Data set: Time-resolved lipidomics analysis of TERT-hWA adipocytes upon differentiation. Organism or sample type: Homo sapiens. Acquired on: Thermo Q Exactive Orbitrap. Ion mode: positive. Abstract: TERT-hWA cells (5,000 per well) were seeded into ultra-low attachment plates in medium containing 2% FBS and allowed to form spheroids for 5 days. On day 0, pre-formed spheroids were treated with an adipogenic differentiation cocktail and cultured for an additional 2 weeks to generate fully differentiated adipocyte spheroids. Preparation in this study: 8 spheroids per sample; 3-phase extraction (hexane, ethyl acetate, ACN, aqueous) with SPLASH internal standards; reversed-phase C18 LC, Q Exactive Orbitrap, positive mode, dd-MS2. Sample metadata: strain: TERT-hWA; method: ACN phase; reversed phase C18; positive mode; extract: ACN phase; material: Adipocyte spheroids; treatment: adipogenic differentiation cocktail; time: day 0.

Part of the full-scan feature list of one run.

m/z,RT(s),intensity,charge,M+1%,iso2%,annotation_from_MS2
327.1417,1865,1.9e5,-,-,-,
269.1363,1868,2.2e5,-,-,-,
284.9104,1873,3.2e5,-,-,-,
553.4599,1878,7.2e5,-,-,-,
289.2740,1883,2.7e5,-,-,-,
264.2536,1886,2.6e5,-,-,-,
350.9874,1889,2.2e5,-,-,-,
478.8444,1897,2.1e5,-,-,-,
318.1914,1897,2.1e5,-,-,-,
302.1447,1899,4.5e5,-,-,-,
441.2982,1899,3.3e5,-,-,-,C26H42NaO4+
554.4632,1902,3.1e5,1,24,-,
275.2584,1902,2.8e5,-,-,-,
412.8536,1902,1.8e5,-,-,-,
267.1958,1905,3.3e5,1,17,-,
425.2152,1905,2.1e5,-,-,-,
271.1155,1910,2.1e5,-,-,-,
437.8757,1910,1.8e5,-,-,-,
267.1723,1913,4.1e5,-,-,-,C12H28O4P+
269.2478,1913,1.9e5,-,-,-,
281.1735,1913,1.8e5,-,-,-,
285.1312,1913,1.8e5,-,-,-,
384.2080,1913,1.7e5,-,-,-,
330.2195,1926,2.8e5,-,-,-,
570.4585,1928,3.3e5,-,-,-,C29H64NO9+
546.8319,1928,1.8e5,-,-,-,
614.4845,1931,2.2e5,-,-,-,
308.2798,1934,3.5e5,-,-,-,
342.8690,1934,2.0e5,-,-,-,
410.8567,1936,2.5e5,-,-,-,
335.1256,1939,1.2e6,-,-,-,
349.0603,1942,1.6e5,-,-,-,
383.2045,1944,7.1e5,-,-,-,C18H32NaO7+
301.1413,1947,2.4e6,-,-,-,
336.1289,1947,2.8e5,-,-,-,
309.2040,1947,2.4e5,-,-,-,
272.9417,1950,3.9e5,-,-,-,
311.9294,1950,2.7e5,-,-,-,
311.1469,1950,2.0e5,-,-,-,
352.8978,1952,8.4e5,-,-,-,
340.9291,1952,5.6e5,-,-,-,
447.9046,1952,3.3e5,-,-,-,
379.9169,1952,3.2e5,-,-,-,
354.8947,1952,2.7e5,-,-,-,
348.9904,1952,2.5e5,-,-,-,
420.8854,1955,1.0e6,1,5,31,
488.8731,1955,8.8e5,-,-,-,
556.8606,1955,7.0e5,-,-,-,
273.1676,1955,7.0e5,-,-,-,
624.8481,1955,5.5e5,-,-,-,
692.8355,1955,5.0e5,-,-,-,
299.1105,1955,4.8e5,1,11,-,
255.0590,1955,4.5e5,-,-,-,
760.8229,1955,4.0e5,-,-,-,
408.9168,1955,4.0e5,1,17,-,
476.9044,1955,3.8e5,1,17,-,
326.3784,1955,3.7e5,-,-,-,
544.8920,1955,3.1e5,-,-,-,
828.8105,1955,3.1e5,-,-,-,
515.8924,1955,2.9e5,-,-,-,
490.8699,1955,2.7e5,-,-,-,
697.8500,1955,2.6e5,-,-,-,
896.7969,1955,2.3e5,-,-,-,
612.8793,1955,2.3e5,-,-,-,
558.8575,1955,2.3e5,-,-,-,
583.8797,1955,2.1e5,-,-,-,
964.7850,1955,2.0e5,-,-,-,
626.8451,1955,2.0e5,-,-,-,
269.2095,1955,2.0e5,-,-,-,
651.8672,1955,1.9e5,-,-,-,
663.8561,1955,1.9e5,-,-,-,
719.8543,1955,1.9e5,-,-,-,
680.8671,1955,1.8e5,-,-,-,
362.9267,1958,1.7e7,1,6,2,
430.9144,1958,1.6e7,1,7,3,
498.9020,1958,1.1e7,1,8,4,
294.9393,1958,8.5e6,1,4,-,
566.8895,1958,8.4e6,1,9,3,
634.8770,1958,7.2e6,1,10,5,
702.8644,1958,5.9e6,1,12,3,
770.8518,1958,4.6e6,1,13,4,
838.8392,1958,3.7e6,1,12,5,
906.8268,1958,2.8e6,1,11,-,
974.8145,1958,1.9e6,1,19,-,
736.8581,1958,1.4e6,-,-,-,
804.8455,1958,1.4e6,1,11,-,
1042.8021,1958,1.3e6,1,15,-,
668.8707,1958,1.2e6,1,11,-,
872.8330,1958,1.1e6,-,-,-,
1110.7899,1958,8.6e5,1,22,-,
940.8204,1958,8.5e5,-,-,-,
1178.7774,1958,5.6e5,-,-,-,
1008.8088,1958,5.2e5,-,-,-,
600.8833,1958,5.2e5,-,-,-,
324.2172,1958,4.5e5,1,28,-,
805.3469,1958,4.5e5,-,-,-,
1076.7962,1958,4.0e5,-,-,-,
703.3657,1958,3.9e5,-,-,-,
771.3535,1958,3.8e5,-,-,-,
839.3411,1958,3.8e5,2,123,-,
737.3599,1958,3.2e5,-,-,-,
669.3720,1958,3.1e5,-,-,-,
765.8375,1958,2.7e5,-,-,-,
873.3346,1958,2.7e5,-,-,-,
1144.7836,1958,2.7e5,-,-,-,
799.8315,1958,2.2e5,-,-,-,
731.8437,1958,2.2e5,-,-,-,
635.3785,1958,2.2e5,-,-,-,
975.3163,1958,2.1e5,2,175,-,
941.3224,1958,2.1e5,-,-,-,
907.3288,1958,2.1e5,2,145,-,
833.8253,1958,2.0e5,-,-,-,
1003.7929,1958,1.7e5,-,-,-,
694.8328,1958,1.7e5,-,-,-,
446.8884,1960,8.3e5,-,-,-,
378.9007,1960,7.7e5,-,-,-,
300.8957,1960,7.1e5,-,-,-,
436.8710,1960,6.4e5,-,-,-,
368.8831,1960,6.0e5,-,-,-,
514.8761,1960,5.7e5,-,-,-,
310.9132,1960,5.2e5,-,-,-,
504.8588,1960,5.0e5,-,-,-,
582.8636,1960,4.1e5,-,-,-,
572.8467,1960,3.8e5,-,-,-,
351.0997,1960,3.3e5,1,22,-,
640.8343,1960,2.8e5,-,-,-,
650.8509,1960,2.8e5,-,-,-,
708.8210,1960,2.5e5,-,-,-,
778.8386,1960,2.4e5,-,-,-,
875.8102,1960,2.3e5,-,-,-,
744.8454,1960,2.2e5,2,52,-,
909.8029,1960,2.2e5,-,-,-,
948.8071,1960,2.0e5,-,-,-,
718.8386,1960,2.0e5,-,-,-,
739.8359,1960,2.0e5,-,-,-,
786.8261,1960,2.0e5,-,-,-,
812.8323,1960,1.9e5,-,-,-,
776.8077,1960,1.9e5,-,-,-,
914.8146,1960,1.8e5,-,-,-,
807.8232,1960,1.8e5,-,-,-,
854.8135,1960,1.8e5,-,-,-,
710.8514,1960,1.7e5,2,58,-,
912.7818,1960,1.6e5,-,-,-,
271.0332,1966,1.8e5,1,9,-,
